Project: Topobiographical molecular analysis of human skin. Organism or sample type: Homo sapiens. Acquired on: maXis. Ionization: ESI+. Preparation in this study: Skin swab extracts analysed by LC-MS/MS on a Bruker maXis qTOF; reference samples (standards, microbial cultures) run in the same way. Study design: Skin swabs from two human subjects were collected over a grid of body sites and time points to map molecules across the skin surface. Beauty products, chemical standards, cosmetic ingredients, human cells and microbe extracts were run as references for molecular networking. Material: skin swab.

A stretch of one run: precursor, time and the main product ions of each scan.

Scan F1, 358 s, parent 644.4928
strong (>30%): 227.201 627.430
medium (5-30%): 133.085 145.088 147.116 185.188 189.113 191.173 228.203 242.150 264.922 271.165 337.108 521.379 568.267 628.433 640.756 641.445

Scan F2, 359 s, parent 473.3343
strong (>30%): 149.095 457.311 471.312
medium (5-30%): 105.069 109.102 122.067 175.131 177.108 207.137 222.968 223.142 240.985 278.001 283.182 368.185 387.150 428.159 471.373

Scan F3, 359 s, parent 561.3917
strong (>30%): 145.104 175.101 196.128 254.224 260.135 289.203 291.196 292.186 341.234 359.181 361.200 381.107 464.350 467.969 541.383 541.827 559.328 559.396

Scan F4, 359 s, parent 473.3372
strong (>30%): 117.092 121.065 149.094 162.135 175.136 178.083 207.137 229.150 265.180 309.250 340.709 350.128 361.207 367.147 434.120 457.317 458.319 471.312

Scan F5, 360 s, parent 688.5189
strong (>30%): 227.199 671.460
medium (5-30%): 109.064 109.100 133.084 177.110 205.124 215.124 228.204 233.138 251.155 262.140 287.121 330.714 355.146 672.463 673.475 678.989

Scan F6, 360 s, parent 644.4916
strong (>30%): 227.200 253.212 627.430
medium (5-30%): 149.073 177.110 185.188 222.138 228.204 251.142 254.216 283.166 328.397 337.111 365.136 624.445 628.435 629.439 632.954

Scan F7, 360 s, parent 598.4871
strong (>30%): 157.121 227.201 583.406
medium (5-30%): 115.075 158.125 175.134 215.163 221.136 228.203 233.169 239.149 264.139 273.206 291.193 291.222 333.156 581.425 584.409

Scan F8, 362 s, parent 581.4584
strong (>30%): 157.122 227.200
medium (5-30%): 100.086 117.093 118.095 133.085 158.123 175.133 177.114 207.117 215.167 218.094 228.207 242.222 266.176 273.207 293.711 487.247

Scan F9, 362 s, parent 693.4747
strong (>30%): 107.084 161.114 179.112 182.112 205.016 222.138 227.197 238.173 259.164 365.133 366.110 375.204 451.317 569.320 672.467 673.464 677.768 689.495

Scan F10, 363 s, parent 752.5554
strong (>30%): 107.047 115.073 133.083 147.080 233.189 254.138 331.173 389.243 420.758 449.747 630.052 662.733 735.487 736.498 740.103 747.687 749.461 750.963

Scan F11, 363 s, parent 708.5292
strong (>30%): 365.137
medium (5-30%): 366.140

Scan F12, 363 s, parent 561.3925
strong (>30%): 91.053 111.072 113.058 198.104 207.077 221.049 227.123 248.102 265.174 292.156 298.164 335.161 345.253 526.381 559.384
medium (5-30%): 221.129 277.954 376.214

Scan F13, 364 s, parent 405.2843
strong (>30%): 105.030 109.077 163.075 164.079 199.124 208.157 221.105 303.156 349.269 365.134 366.135 375.162 385.296 388.275 403.145 403.177

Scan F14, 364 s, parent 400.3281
strong (>30%): 271.153 383.282
medium (5-30%): 105.034 121.065 133.088 163.073 177.162 209.118 210.118 226.217 227.130 241.230 272.155 283.273 296.292 297.300 317.206
weak (<5%): 143.076

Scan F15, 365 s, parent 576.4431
strong (>30%): 133.085 559.381
medium (5-30%): 121.068 124.085 177.115 189.133 196.136 249.133 277.214 291.211 309.272 330.909 351.178 365.138 447.268 560.388 561.388 574.426

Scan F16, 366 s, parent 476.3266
strong (>30%): 191.106
medium (5-30%): 135.082 173.094 192.109 253.146 309.206 310.212 323.160 459.267

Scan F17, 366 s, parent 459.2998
strong (>30%): 191.106
medium (5-30%): 107.049 135.079 145.072 163.074 173.094 174.103 192.107 197.017 236.008 253.145 309.208 323.165 324.163 328.044 338.043 362.111 414.074

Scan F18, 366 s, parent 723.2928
strong (>30%): 381.109
medium (5-30%): 111.041 114.089 155.097 163.076 177.110 219.149 267.231 307.260 325.148 365.134 382.106 383.108 391.198 628.864 697.363 716.458 721.469

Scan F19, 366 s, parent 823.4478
strong (>30%): 365.137 481.257 482.259
medium (5-30%): 159.109 163.111 255.230 331.177 333.184 366.142 386.209 393.214 450.750 451.908 483.261 535.736 589.239 803.827 807.653

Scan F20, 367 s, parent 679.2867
strong (>30%): 337.102 365.134
medium (5-30%): 133.084 177.113 253.128 297.055 335.220 338.112 351.971 366.140 367.148 383.922 402.063
weak (<5%): 195.118 219.797 232.127 499.274 553.304

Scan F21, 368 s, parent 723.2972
strong (>30%): 381.108
medium (5-30%): 102.071 133.085 168.103 186.124 247.010 247.163 263.226 265.176 281.202 300.851 313.101 365.138 379.154 382.114 383.108 507.966 721.456

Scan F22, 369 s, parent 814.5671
strong (>30%): 399.250 421.232
medium (5-30%): 221.057 299.163 321.143 400.256 422.235 473.172
weak (<5%): 146.980

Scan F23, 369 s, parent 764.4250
strong (>30%): 421.233
medium (5-30%): 365.135 422.235
weak (<5%): 221.055 321.143

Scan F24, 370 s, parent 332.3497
strong (>30%): 106.039 149.059
medium (5-30%): 91.055 92.053 121.100 137.127 141.128 150.058 206.114 232.018 240.268 241.205 246.096 249.218 251.130 251.193 291.086 311.057

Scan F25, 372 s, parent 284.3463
strong (>30%): 95.088 109.095 135.114 139.111 139.151 155.110 155.144 165.131 177.135 180.143 197.154 227.081 240.236 246.230 251.203

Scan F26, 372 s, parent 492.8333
strong (>30%): 227.201 484.289 490.330
medium (5-30%): 137.057 225.129 228.206 303.141 415.255 442.210 472.342 478.579 481.816 482.318 483.327 484.792 487.374 490.824 491.330

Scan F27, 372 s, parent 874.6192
strong (>30%): 227.200
medium (5-30%): 91.053 228.204 261.140 277.100 283.266 320.305 342.109 460.285 613.335 639.056 679.354 703.757 748.073 789.937 857.551 858.537 862.531

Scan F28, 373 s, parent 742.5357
strong (>30%): 227.200 725.470
medium (5-30%): 178.108 228.204 283.190 283.263 339.730 353.181 393.209 399.175 415.250 516.516 634.105 699.108 726.473 727.475 739.445 741.009

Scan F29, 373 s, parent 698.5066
strong (>30%): 227.200
medium (5-30%): 114.104 168.108 221.132 228.199 246.170 255.231 271.166 298.164 300.208 309.230 313.179 389.263 399.177 681.442 682.451 695.414 696.524

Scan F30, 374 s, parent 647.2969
strong (>30%): 335.126
medium (5-30%): 336.129 337.103
